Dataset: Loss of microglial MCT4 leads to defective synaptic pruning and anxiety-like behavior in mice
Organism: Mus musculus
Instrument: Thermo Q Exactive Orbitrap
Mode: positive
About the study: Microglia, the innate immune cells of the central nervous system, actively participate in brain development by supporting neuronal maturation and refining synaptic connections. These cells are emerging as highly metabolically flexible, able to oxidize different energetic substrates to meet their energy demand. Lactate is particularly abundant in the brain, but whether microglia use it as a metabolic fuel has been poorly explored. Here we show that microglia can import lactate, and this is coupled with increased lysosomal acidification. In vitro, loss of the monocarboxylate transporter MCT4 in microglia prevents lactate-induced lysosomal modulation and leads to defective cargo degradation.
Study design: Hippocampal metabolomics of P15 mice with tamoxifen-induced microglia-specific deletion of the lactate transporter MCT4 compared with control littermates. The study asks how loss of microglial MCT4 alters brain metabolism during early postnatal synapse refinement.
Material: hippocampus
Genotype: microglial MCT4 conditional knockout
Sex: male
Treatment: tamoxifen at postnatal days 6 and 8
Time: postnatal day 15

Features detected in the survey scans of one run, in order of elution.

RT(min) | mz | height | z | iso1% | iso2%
3.26 | 404.151 | 3.0e3 | - | - | -
3.26 | 840.556 | 2.9e3 | - | - | -
3.27 | 90.055 | 2.4e3 | - | - | -
3.28 | 84.045 | 8.0e4 | - | - | -
3.28 | 113.071 | 7.6e4 | - | - | -
3.28 | 566.552 | 5.8e3 | - | - | -
3.28 | 138.058 | 5.7e3 | - | - | -
3.28 | 105.039 | 5.0e3 | - | - | -
3.28 | 89.507 | 4.3e3 | - | - | -
3.28 | 117.111 | 3.9e3 | - | - | -
3.28 | 69.045 | 2.1e5 | - | - | -
3.28 | 284.295 | 3.8e4 | 1 | 18 | -
3.29 | 122.097 | 2.6e4 | - | - | -
3.29 | 258.900 | 9.6e3 | - | - | -
3.29 | 206.886 | 6.0e3 | - | - | -
3.29 | 173.079 | 3.8e3 | - | - | -
3.29 | 151.123 | 3.6e3 | - | - | -
3.29 | 410.849 | 3.4e3 | - | - | -
3.29 | 842.569 | 2.9e3 | - | - | -
3.29 | 84.731 | 2.8e3 | - | - | -
3.29 | 81.617 | 2.2e3 | - | - | -
3.29 | 83.168 | 2.1e3 | - | - | -
3.30 | 310.311 | 9.4e4 | 1 | 16 | -
3.30 | 74.071 | 4.2e4 | - | - | -
3.30 | 274.873 | 1.3e4 | - | - | -
3.30 | 290.847 | 9.2e3 | - | - | -
3.30 | 530.324 | 5.1e3 | - | - | -
3.30 | 86.950 | 4.8e3 | - | - | -
3.30 | 426.823 | 4.5e3 | - | - | -
3.30 | 358.835 | 3.5e3 | - | - | -
3.30 | 567.555 | 3.3e3 | - | - | -
3.30 | 101.075 | 3.1e3 | - | - | -
3.30 | 84.284 | 3.1e3 | - | - | -
3.30 | 381.330 | 3.0e3 | - | - | -
3.30 | 139.087 | 2.4e3 | - | - | -
3.30 | 124.112 | 2.1e3 | - | - | -
3.30 | 87.061 | 2.1e3 | - | - | -
3.30 | 326.887 | 2.0e3 | - | - | -
3.31 | 90.977 | 7.8e4 | - | - | -
3.32 | 110.020 | 4.6e4 | - | - | -
3.34 | 146.981 | 4.7e5 | - | - | -
3.34 | 383.331 | 7.8e3 | - | - | -
3.34 | 155.155 | 4.3e3 | - | - | -
3.34 | 85.076 | 2.4e3 | - | - | -
3.34 | 98.512 | 2.0e3 | - | - | -
3.35 | 90.977 | 8.7e4 | - | - | -
3.35 | 140.082 | 3.0e4 | - | - | -
3.35 | 179.093 | 1.6e4 | - | - | -
3.35 | 148.087 | 6.2e3 | - | - | -
3.35 | 120.056 | 5.2e3 | - | - | -
3.35 | 152.082 | 5.1e3 | - | - | -
3.35 | 125.084 | 2.2e3 | - | - | -
3.36 | 69.045 | 1.9e5 | - | - | -
3.36 | 787.509 | 3.0e3 | - | - | -
3.37 | 153.139 | 2.1e5 | - | - | -
3.37 | 113.071 | 7.9e4 | - | - | -
3.37 | 103.955 | 4.0e4 | - | - | -
3.37 | 848.559 | 1.0e4 | 1 | 44 | -
3.37 | 146.974 | 4.7e3 | - | - | -
3.37 | 588.533 | 3.6e3 | - | - | -
3.37 | 824.557 | 3.5e3 | - | - | -
3.37 | 716.523 | 2.9e3 | - | - | -
3.37 | 494.810 | 2.7e3 | - | - | -
3.38 | 84.064 | 6.3e4 | - | - | -
3.38 | 84.045 | 5.9e4 | - | - | -
3.38 | 110.020 | 3.7e4 | - | - | -
3.38 | 74.097 | 2.5e4 | - | - | -
3.38 | 796.528 | 1.3e4 | - | - | -
3.38 | 799.545 | 1.2e4 | - | - | -
3.38 | 298.347 | 2.6e3 | - | - | -
3.38 | 88.060 | 2.4e3 | - | - | -
3.39 | 336.326 | 2.5e4 | 1 | 23 | -
3.41 | 69.045 | 3.0e5 | - | - | -
3.41 | 80.948 | 7.2e4 | - | - | -
3.41 | 122.925 | 6.3e4 | - | - | -
3.41 | 483.076 | 5.3e4 | 1 | 37 | 28
3.41 | 79.990 | 4.7e4 | - | - | -
3.41 | 86.097 | 4.4e4 | 1 | 5 | -
3.41 | 258.900 | 1.2e4 | - | - | -
3.41 | 84.057 | 1.1e4 | - | - | -
3.41 | 206.886 | 9.6e3 | - | - | -
3.41 | 124.923 | 8.1e3 | - | - | -
3.41 | 190.912 | 7.9e3 | - | - | -
3.41 | 359.241 | 7.3e3 | - | - | -
3.41 | 118.123 | 7.0e3 | - | - | -
3.41 | 109.076 | 6.7e3 | - | - | -
3.41 | 110.060 | 6.5e3 | - | - | -
3.41 | 88.112 | 6.4e3 | - | - | -
3.41 | 103.006 | 5.2e3 | - | - | -
3.41 | 104.071 | 4.8e3 | - | - | -
3.41 | 120.102 | 2.4e3 | - | - | -
3.41 | 901.574 | 2.3e3 | - | - | -
3.41 | 224.989 | 2.2e3 | - | - | -
3.42 | 170.097 | 4.8e5 | 1 | 12 | 1
3.42 | 153.139 | 2.6e5 | - | - | -
3.42 | 113.071 | 9.5e4 | 1 | 5 | 4
3.42 | 84.044 | 8.1e4 | 1 | 4 | -
3.42 | 792.555 | 7.7e4 | - | - | -
3.42 | 150.128 | 7.0e4 | - | - | -
3.42 | 116.107 | 6.2e4 | - | - | -
3.42 | 132.077 | 4.8e4 | 1 | 5 | -
3.42 | 110.020 | 4.7e4 | - | - | -
3.42 | 467.102 | 2.7e4 | 1 | 37 | 18
3.42 | 770.511 | 1.8e4 | 1 | 50 | -
3.42 | 194.118 | 1.7e4 | - | - | -
3.42 | 213.147 | 1.5e4 | - | - | -
3.42 | 788.522 | 1.5e4 | 1 | 45 | -
3.42 | 815.540 | 1.5e4 | - | - | -
3.42 | 106.039 | 9.4e3 | - | - | -
3.42 | 86.950 | 9.2e3 | - | - | -
3.42 | 100.112 | 9.0e3 | - | - | -
3.42 | 836.517 | 7.9e3 | 1 | 58 | -
3.42 | 797.530 | 7.2e3 | - | - | -
3.42 | 230.248 | 7.2e3 | - | - | -
3.42 | 81.393 | 7.1e3 | - | - | -
3.42 | 176.092 | 6.9e3 | - | - | -
3.42 | 550.629 | 6.9e3 | - | - | -
3.42 | 342.337 | 6.0e3 | - | - | -
3.42 | 812.523 | 5.6e3 | 1 | 66 | -
3.42 | 90.065 | 5.6e3 | - | - | -
3.42 | 242.926 | 5.6e3 | - | - | -
3.42 | 786.506 | 5.2e3 | - | - | -
3.42 | 256.152 | 5.1e3 | - | - | -
3.42 | 123.972 | 4.6e3 | - | - | -
3.42 | 805.557 | 4.6e3 | - | - | -
3.42 | 184.112 | 4.4e3 | - | - | -
3.42 | 87.062 | 4.1e3 | - | - | -
3.42 | 445.120 | 3.9e3 | - | - | -
3.42 | 136.048 | 3.8e3 | - | - | -
3.42 | 229.137 | 3.6e3 | - | - | -
3.42 | 88.060 | 3.6e3 | - | - | -
3.42 | 122.547 | 3.4e3 | - | - | -
3.42 | 860.616 | 3.4e3 | - | - | -
3.42 | 823.527 | 3.2e3 | - | - | -
3.42 | 226.159 | 2.8e3 | - | - | -
3.42 | 171.094 | 2.7e3 | - | - | -
3.42 | 224.128 | 2.7e3 | - | - | -
3.42 | 87.398 | 2.4e3 | - | - | -
3.42 | 84.731 | 2.4e3 | - | - | -
3.42 | 406.330 | 2.4e3 | - | - | -
3.42 | 373.236 | 2.2e3 | - | - | -
3.42 | 148.097 | 2.2e3 | - | - | -
3.42 | 839.635 | 2.1e3 | - | - | -
3.42 | 842.569 | 2.1e3 | - | - | -
3.42 | 149.108 | 2.1e3 | - | - | -
3.42 | 92.508 | 2.0e3 | - | - | -
3.43 | 90.977 | 1.7e5 | - | - | -
3.43 | 114.066 | 8.3e4 | 1 | 5 | -
3.43 | 74.071 | 5.1e4 | - | - | -
3.43 | 89.069 | 3.1e4 | - | - | -
3.43 | 105.954 | 2.4e4 | - | - | -
3.43 | 850.555 | 1.8e4 | - | - | -
3.43 | 121.975 | 1.4e4 | - | - | -
3.43 | 106.951 | 1.0e4 | - | - | -
3.43 | 796.584 | 1.0e4 | - | - | -
3.43 | 105.046 | 7.3e3 | - | - | -
3.43 | 105.046 | 5.6e3 | - | - | -
3.43 | 342.861 | 4.6e3 | - | - | -
3.43 | 784.075 | 3.7e3 | - | - | -
3.43 | 795.069 | 3.7e3 | - | - | -
3.43 | 810.503 | 3.6e3 | - | - | -
3.43 | 284.332 | 3.6e3 | - | - | -
3.43 | 288.290 | 3.4e3 | - | - | -
3.43 | 818.507 | 3.2e3 | - | - | -
3.43 | 381.352 | 3.1e3 | - | - | -
3.43 | 81.505 | 2.8e3 | - | - | -
3.43 | 230.140 | 2.6e3 | - | - | -
3.43 | 126.066 | 2.5e3 | - | - | -
3.43 | 87.092 | 2.4e3 | - | - | -
3.43 | 186.981 | 2.4e3 | - | - | -
3.43 | 148.061 | 2.2e3 | - | - | -
3.43 | 124.112 | 2.2e3 | - | - | -
3.43 | 478.836 | 2.2e3 | - | - | -
3.43 | 220.020 | 2.1e3 | - | - | -
3.44 | 69.045 | 2.9e5 | - | - | -
3.44 | 918.543 | 4.9e3 | - | - | -
3.44 | 344.262 | 3.1e3 | - | - | -
3.44 | 821.589 | 2.8e3 | - | - | -
3.44 | 842.526 | 2.7e3 | - | - | -
3.44 | 70.042 | 2.6e3 | - | - | -
3.44 | 227.955 | 2.3e3 | - | - | -
3.44 | 773.082 | 2.2e3 | - | - | -
3.45 | 125.083 | 2.0e3 | - | - | -
3.46 | 179.093 | 2.6e4 | - | - | -
3.46 | 140.082 | 2.5e4 | - | - | -
3.47 | 153.139 | 2.0e5 | - | - | -
3.47 | 372.233 | 6.4e3 | - | - | -
3.47 | 84.619 | 6.4e3 | - | - | -
3.47 | 146.988 | 4.7e3 | - | - | -
3.47 | 90.065 | 4.6e3 | - | - | -
3.47 | 457.277 | 2.5e3 | - | - | -
3.47 | 548.275 | 2.2e3 | - | - | -
3.48 | 132.987 | 3.3e3 | - | - | -
3.48 | 882.503 | 2.7e3 | - | - | -
3.51 | 104.107 | 1.0e5 | 1 | 5 | -
3.51 | 756.045 | 2.4e3 | - | - | -
3.51 | 74.060 | 1.3e4 | - | - | -
3.51 | 544.338 | 3.4e3 | - | - | -
3.51 | 794.062 | 3.0e3 | - | - | -
3.51 | 133.007 | 2.2e3 | - | - | -
3.53 | 117.110 | 3.7e3 | - | - | -
3.53 | 87.062 | 2.8e3 | - | - | -
3.53 | 152.057 | 2.0e3 | - | - | -
3.54 | 153.139 | 2.1e5 | - | - | -
3.54 | 105.046 | 8.0e3 | - | - | -
3.54 | 344.202 | 3.5e3 | - | - | -
3.54 | 391.285 | 3.2e3 | - | - | -
3.54 | 413.267 | 2.9e3 | - | - | -
3.54 | 769.592 | 2.9e3 | - | - | -
3.54 | 125.084 | 2.8e3 | - | - | -
3.54 | 292.846 | 2.4e3 | - | - | -
3.55 | 114.066 | 7.6e4 | - | - | -
3.55 | 84.044 | 7.3e4 | - | - | -
3.55 | 80.948 | 7.0e4 | - | - | -
3.55 | 74.097 | 4.7e4 | - | - | -
3.55 | 86.097 | 3.6e4 | - | - | -
3.55 | 145.980 | 2.0e4 | - | - | -
3.55 | 84.058 | 1.1e4 | - | - | -
3.55 | 99.055 | 1.1e4 | - | - | -
3.55 | 100.063 | 8.3e3 | - | - | -
3.55 | 71.061 | 6.6e3 | - | - | -
3.55 | 152.022 | 5.9e3 | - | - | -
3.55 | 118.123 | 3.3e3 | - | - | -
3.55 | 388.306 | 2.6e3 | - | - | -
3.55 | 85.076 | 2.3e3 | - | - | -
3.55 | 94.053 | 2.2e3 | - | - | -
3.55 | 87.055 | 2.1e3 | - | - | -
3.55 | 84.284 | 2.1e3 | - | - | -
3.56 | 393.298 | 8.9e4 | 1 | 22 | -
3.56 | 103.955 | 8.4e4 | - | - | -
3.56 | 105.954 | 3.6e4 | - | - | -
3.56 | 371.316 | 1.6e4 | - | - | -
3.56 | 146.975 | 1.1e4 | - | - | -
3.56 | 106.951 | 1.1e4 | - | - | -
3.56 | 409.272 | 1.1e4 | - | - | -
3.56 | 290.847 | 8.7e3 | - | - | -
3.56 | 94.065 | 5.2e3 | - | - | -
3.56 | 81.393 | 4.5e3 | - | - | -
3.56 | 121.966 | 3.4e3 | - | - | -
3.56 | 764.601 | 2.7e3 | - | - | -
3.56 | 510.784 | 2.5e3 | - | - | -
3.57 | 85.040 | 7.3e3 | - | - | -
3.57 | 140.082 | 2.5e4 | - | - | -
3.57 | 179.093 | 1.9e4 | - | - | -
3.57 | 148.087 | 6.4e3 | - | - | -
3.57 | 120.056 | 4.4e3 | - | - | -
3.57 | 149.082 | 3.1e3 | - | - | -
3.57 | 174.938 | 2.8e3 | - | - | -
3.58 | 122.925 | 4.3e4 | - | - | -
3.58 | 79.990 | 4.2e4 | - | - | -
3.58 | 144.990 | 1.2e4 | - | - | -
3.58 | 81.988 | 5.0e3 | - | - | -
3.58 | 84.911 | 2.8e3 | - | - | -
3.58 | 133.064 | 2.1e3 | - | - | -
3.59 | 366.374 | 8.0e3 | 1 | 30 | -
3.59 | 354.286 | 4.3e3 | - | - | -
3.59 | 340.358 | 3.0e3 | - | - | -
3.59 | 83.836 | 2.7e3 | - | - | -
3.59 | 81.504 | 2.5e3 | - | - | -
3.59 | 229.137 | 2.0e3 | - | - | -
3.60 | 84.057 | 1.2e4 | - | - | -
3.62 | 401.342 | 1.3e4 | - | - | -
3.62 | 90.065 | 3.7e3 | - | - | -
3.62 | 611.186 | 2.0e3 | - | - | -
3.62 | 144.987 | 1.3e4 | - | - | -
3.62 | 84.619 | 8.7e3 | - | - | -
3.62 | 375.215 | 6.5e3 | - | - | -
3.62 | 840.524 | 6.4e3 | - | - | -
3.62 | 217.105 | 5.5e3 | - | - | -
3.62 | 782.062 | 5.4e3 | - | - | -
3.62 | 426.823 | 5.1e3 | - | - | -
3.62 | 816.547 | 5.0e3 | - | - | -
3.62 | 726.534 | 3.5e3 | - | - | -
3.62 | 88.060 | 3.4e3 | - | - | -
3.62 | 87.062 | 3.3e3 | - | - | -
3.62 | 144.992 | 3.3e3 | - | - | -
3.62 | 120.081 | 3.1e3 | - | - | -
3.62 | 410.849 | 3.1e3 | - | - | -
3.62 | 527.297 | 3.0e3 | - | - | -
3.62 | 901.574 | 2.8e3 | - | - | -
3.62 | 154.136 | 2.4e3 | - | - | -
3.62 | 798.090 | 2.2e3 | - | - | -
3.63 | 69.045 | 2.8e5 | - | - | -
3.63 | 145.986 | 1.1e5 | 1 | 5 | 43
3.63 | 80.948 | 6.9e4 | - | - | -
3.63 | 74.097 | 5.5e4 | - | - | -
3.63 | 110.020 | 4.1e4 | - | - | -
3.63 | 105.954 | 3.7e4 | - | - | -
3.63 | 140.082 | 3.7e4 | - | - | -
3.63 | 798.542 | 2.8e4 | 1 | 44 | 24
3.63 | 179.093 | 2.4e4 | - | - | -
3.63 | 144.977 | 2.1e4 | - | - | -
3.63 | 144.977 | 1.9e4 | - | - | -
3.63 | 144.988 | 1.4e4 | - | - | -
3.63 | 274.873 | 1.3e4 | - | - | -
3.63 | 242.284 | 1.2e4 | - | - | -
3.63 | 147.978 | 9.4e3 | - | - | -
3.63 | 342.337 | 9.2e3 | - | - | -
3.63 | 290.847 | 7.4e3 | - | - | -
3.63 | 848.558 | 7.3e3 | - | - | -
3.63 | 330.337 | 7.2e3 | - | - | -
3.63 | 120.056 | 6.0e3 | - | - | -
3.63 | 747.514 | 5.8e3 | - | - | -
3.63 | 354.319 | 5.4e3 | - | - | -
3.63 | 123.055 | 5.3e3 | - | - | -
3.63 | 148.087 | 4.7e3 | - | - | -
3.63 | 179.064 | 3.1e3 | - | - | -
3.63 | 132.102 | 3.1e3 | - | - | -
3.63 | 744.495 | 3.0e3 | - | - | -
3.63 | 135.003 | 2.9e3 | - | - | -
3.63 | 254.191 | 2.6e3 | - | - | -
3.63 | 276.872 | 2.5e3 | - | - | -
3.63 | 814.629 | 2.4e3 | - | - | -
3.63 | 830.509 | 2.2e3 | - | - | -
3.63 | 92.507 | 2.2e3 | - | - | -
3.63 | 667.607 | 2.1e3 | - | - | -
3.63 | 104.959 | 2.0e3 | - | - | -
3.64 | 206.886 | 4.8e3 | - | - | -
3.64 | 190.912 | 4.6e3 | - | - | -
3.64 | 122.547 | 3.8e3 | - | - | -
3.66 | 84.044 | 6.4e4 | - | - | -
3.66 | 84.058 | 1.2e4 | - | - | -
3.66 | 162.626 | 3.6e3 | - | - | -
3.66 | 87.062 | 2.6e3 | - | - | -
3.66 | 820.582 | 2.6e3 | - | - | -
3.66 | 81.988 | 2.3e3 | - | - | -
3.66 | 186.981 | 2.2e3 | - | - | -
3.66 | 88.060 | 2.2e3 | - | - | -
3.66 | 90.177 | 2.0e3 | - | - | -
3.67 | 325.247 | 2.3e3 | - | - | -
3.68 | 756.046 | 2.1e3 | - | - | -
3.68 | 801.547 | 2.1e3 | - | - | -
3.68 | 345.284 | 5.2e3 | - | - | -
3.69 | 85.040 | 2.1e4 | - | - | -
3.69 | 100.063 | 1.6e4 | - | - | -
3.69 | 179.093 | 8.4e3 | - | - | -
3.69 | 99.055 | 6.7e3 | - | - | -
3.69 | 72.068 | 5.0e3 | - | - | -
3.69 | 744.047 | 2.3e3 | - | - | -
3.69 | 243.288 | 2.3e3 | - | - | -
3.69 | 116.071 | 2.2e3 | - | - | -
3.70 | 84.064 | 5.9e4 | - | - | -
3.70 | 338.342 | 4.4e4 | 1 | 24 | -
3.70 | 643.589 | 2.3e3 | - | - | -
3.73 | 94.053 | 2.3e3 | - | - | -
3.74 | 90.977 | 1.4e5 | - | - | -
3.74 | 798.542 | 3.4e4 | 1 | 41 | -
3.74 | 344.280 | 2.4e4 | - | - | -
3.74 | 770.511 | 1.8e4 | - | - | -
3.74 | 796.527 | 1.2e4 | - | - | -
3.74 | 79.990 | 1.1e4 | - | - | -
3.74 | 274.873 | 9.0e3 | - | - | -
3.74 | 758.063 | 8.4e3 | - | - | -
3.74 | 790.622 | 4.6e3 | - | - | -
3.74 | 809.086 | 4.5e3 | - | - | -
3.74 | 81.505 | 4.0e3 | - | - | -
3.74 | 84.284 | 3.6e3 | - | - | -
3.74 | 84.731 | 3.2e3 | - | - | -
3.74 | 191.961 | 2.9e3 | - | - | -
3.74 | 397.325 | 2.7e3 | - | - | -
3.74 | 822.093 | 2.5e3 | - | - | -
3.75 | 153.139 | 3.7e5 | - | - | -
3.75 | 750.544 | 2.5e4 | - | - | -
3.75 | 766.539 | 1.4e4 | - | - | -
3.75 | 772.526 | 1.4e4 | - | - | -
3.75 | 725.531 | 1.3e4 | - | - | -
3.75 | 769.558 | 1.3e4 | 1 | 51 | -
3.75 | 746.510 | 1.0e4 | - | - | -
3.75 | 775.548 | 8.8e3 | - | - | -
3.75 | 304.285 | 7.8e3 | - | - | -
3.75 | 90.065 | 6.9e3 | - | - | -
3.75 | 813.617 | 6.2e3 | - | - | -
3.75 | 765.526 | 4.5e3 | - | - | -
3.75 | 98.984 | 4.1e3 | - | - | -
3.75 | 819.572 | 4.0e3 | - | - | -
3.75 | 831.572 | 3.9e3 | - | - | -
3.75 | 90.177 | 3.7e3 | - | - | -
3.75 | 87.399 | 3.2e3 | - | - | -
3.75 | 81.617 | 2.8e3 | - | - | -
3.75 | 747.574 | 2.6e3 | - | - | -
3.75 | 92.508 | 2.4e3 | - | - | -
3.75 | 769.592 | 2.4e3 | - | - | -
3.76 | 158.964 | 1.9e5 | - | - | -
3.76 | 771.576 | 1.2e4 | 2 | 87 | -
3.77 | 810.601 | 3.5e5 | 1 | 64 | -
3.77 | 754.536 | 3.1e5 | 1 | 49 | -
3.77 | 108.081 | 2.8e5 | - | - | -
3.77 | 758.571 | 2.7e5 | - | - | -
3.77 | 89.069 | 2.2e5 | - | - | -
3.77 | 97.076 | 2.1e5 | - | - | -
3.77 | 88.076 | 2.1e5 | - | - | -
3.77 | 706.539 | 1.8e5 | - | - | -
3.77 | 786.601 | 1.6e5 | - | - | -
3.77 | 832.584 | 1.5e5 | - | - | -
3.77 | 496.340 | 1.1e5 | - | - | -
3.78 | 176.144 | 4.9e5 | - | - | -
3.78 | 86.097 | 4.1e5 | - | - | -
3.78 | 148.112 | 2.9e5 | - | - | -
3.78 | 250.972 | 2.5e5 | - | - | -
3.78 | 111.092 | 1.9e5 | - | - | -
